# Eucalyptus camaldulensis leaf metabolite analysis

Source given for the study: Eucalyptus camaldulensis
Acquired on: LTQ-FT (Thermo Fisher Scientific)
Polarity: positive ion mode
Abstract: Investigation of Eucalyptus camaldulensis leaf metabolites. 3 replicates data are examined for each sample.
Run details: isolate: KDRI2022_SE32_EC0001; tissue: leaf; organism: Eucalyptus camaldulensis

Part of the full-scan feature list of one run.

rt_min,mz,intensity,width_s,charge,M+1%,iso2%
32.82,501.088,1.3e4,7,-,-,-
32.82,543.184,1.2e4,11,-,-,-
32.85,527.249,2.2e4,7,-,-,-
32.85,369.189,1.2e4,9,-,-,-
32.85,423.160,1.1e4,9,-,-,-
32.85,393.116,1.1e4,9,-,-,-
32.88,486.291,2.0e4,9,-,-,-
32.91,369.191,4.0e4,10,-,-,-
32.91,723.357,1.3e4,8,-,-,-
32.93,659.125,3.2e4,9,-,-,-
32.93,491.247,2.0e4,12,-,-,-
32.93,487.254,1.3e4,12,-,-,-
32.93,304.641,1.2e4,44,-,-,-
32.95,539.533,1.1e4,11,-,-,-
32.98,399.127,1.2e4,9,-,-,-
33.00,385.186,2.7e4,7,-,-,-
33.00,633.186,2.0e4,11,-,-,-
33.00,610.275,2.0e4,17,-,-,-
33.00,509.237,1.7e4,14,-,-,-
33.00,533.122,1.4e4,13,-,-,-
33.00,471.223,1.2e4,5,-,-,-
33.02,481.102,5.7e4,8,-,-,-
33.02,578.209,5.7e4,9,1,31,-
33.02,308.001,5.4e4,60,-,-,-
33.02,309.998,4.3e4,8,-,-,-
33.02,881.346,2.7e4,18,1,49,-
33.02,611.288,2.1e4,57,-,-,-
33.02,379.139,1.9e4,8,-,-,-
33.02,979.308,1.9e4,5,-,-,-
33.02,1005.426,1.7e4,5,-,-,-
33.02,472.201,1.3e4,8,-,-,-
33.04,561.182,6.4e4,9,1,23,-
33.04,399.129,5.3e4,8,-,-,-
33.04,815.275,4.4e4,8,1,42,-
33.04,831.240,3.2e4,8,-,-,-
33.04,793.293,2.8e4,7,1,55,-
33.04,379.039,2.4e4,5,-,-,-
33.04,1143.340,1.4e4,5,-,-,-
33.04,277.107,1.4e4,13,-,-,-
33.04,399.118,1.2e4,12,-,-,-
